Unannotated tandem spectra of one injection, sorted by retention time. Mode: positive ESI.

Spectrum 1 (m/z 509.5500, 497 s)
347.223 999
329.221 984
203.056 325
348.235 169
330.255 159
493.080 150
492.089 133
428.041 100
490.109 100
482.234 76
419.081 76
491.254 76
395.992 67
469.116 61
480.081 58
326.023 55
475.209 55
467.078 54
278.165 50
494.022 47
429.173 47
486.022 44
490.281 44
466.124 43
383.137 42
487.152 42
438.354 39
462.201 38

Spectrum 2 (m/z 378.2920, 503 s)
359.222 999
360.216 895
138.117 204
342.163 140
229.106 82
332.348 75
333.274 71
231.130 65
361.138 60
332.169 59
251.068 51
257.146 50
187.005 50
241.254 42
293.206 39
362.424 39
263.217 33
185.213 33
225.118 31
347.148 31
360.721 31
278.998 30
346.103 30

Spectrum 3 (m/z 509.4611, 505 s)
493.092 999
422.121 593
490.130 514
492.207 506
423.149 465
375.989 388
491.153 322
494.069 223
426.060 203
465.208 179
480.146 175
424.092 174
462.166 150
428.056 147
376.965 146
447.199 140
436.241 138
347.215 135
475.150 130
464.112 127
375.000 119
396.294 115
329.217 114
481.145 114
348.197 113
482.258 108
374.131 108
406.018 107

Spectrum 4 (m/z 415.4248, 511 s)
119.137 999
295.062 444
397.235 285
133.041 176
277.060 159
127.109 127
279.093 119
145.078 74
296.032 71
120.078 56
297.045 33
251.101 32
115.122 30

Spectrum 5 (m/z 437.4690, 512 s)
303.083 999
283.172 504
421.194 361
419.204 159
401.188 125
420.160 112
267.123 99
393.260 99
304.194 83
287.081 75
164.963 75
305.077 75
403.247 69
237.076 61
207.087 60
281.192 52
340.241 50
187.022 48
375.284 47
411.246 46
378.416 45
285.205 45
317.085 42
248.147 40
337.187 39
189.122 39
284.190 34
185.178 34

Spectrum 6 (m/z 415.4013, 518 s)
119.115 999
295.068 344
397.135 184
133.079 168
277.039 143
120.053 108
127.075 95
247.002 84
259.018 68
279.053 64
117.102 36
280.042 32

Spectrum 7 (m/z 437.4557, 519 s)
419.198 999
303.124 637
341.213 591
173.127 530
421.215 502
420.195 440
393.237 348
401.224 347
283.158 303
265.122 212
418.249 195
198.138 179
281.087 168
417.153 140
239.179 137
394.216 122
213.069 100
255.087 96
381.147 89
297.209 85
379.227 84
161.146 82
385.177 81
212.158 78
185.137 75
390.076 74
187.062 72
383.212 70

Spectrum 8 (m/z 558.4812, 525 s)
541.198 999
538.976 646
542.206 420
403.262 288
540.013 274
360.173 269
525.007 231
526.029 221
404.196 197
540.291 149
497.276 145
543.240 129
527.029 97
513.036 92
469.140 86
312.146 84
456.140 70
522.218 63
516.103 63
361.221 60
342.223 55
453.216 55
435.231 54
284.181 53
402.222 50
470.054 49
197.151 49
514.029 48

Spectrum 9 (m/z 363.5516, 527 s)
178.054 999
345.180 698
132.126 553
304.016 380
361.148 347
321.029 314
237.179 273
347.171 247
195.113 242
253.318 228
317.901 214
327.126 206
316.120 204
247.122 196
138.959 183
348.080 176
185.071 174
186.147 167
346.249 162
289.156 157
244.970 156
151.174 155
250.110 153
262.901 153
333.959 144
248.941 142
246.009 139
335.756 134

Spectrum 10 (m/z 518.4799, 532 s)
184.074 999
500.267 859
501.292 217
185.069 55
502.299 43

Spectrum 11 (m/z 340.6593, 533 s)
200.173 999
186.200 774
155.126 152
184.211 126
187.108 96
281.126 74
321.164 74
336.023 69
305.084 56
224.027 50
322.080 46
323.204 45
137.179 42
269.046 40
298.084 40
293.701 37
300.087 36
296.291 35

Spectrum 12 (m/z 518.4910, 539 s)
184.089 999
500.273 977
501.278 243
502.313 82
185.061 59

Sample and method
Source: Fungi
Acquired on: amaZon X
Preparation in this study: Crude extracts of fungal strains in pure culture analysed by UPLC-ESI-MS/MS on an amaZon X ion trap.
Material: crude extract of pure fungal culture
Method: UPLC-ESI-MS/MS, amaZon X
Setting: root endosphere isolate
Study: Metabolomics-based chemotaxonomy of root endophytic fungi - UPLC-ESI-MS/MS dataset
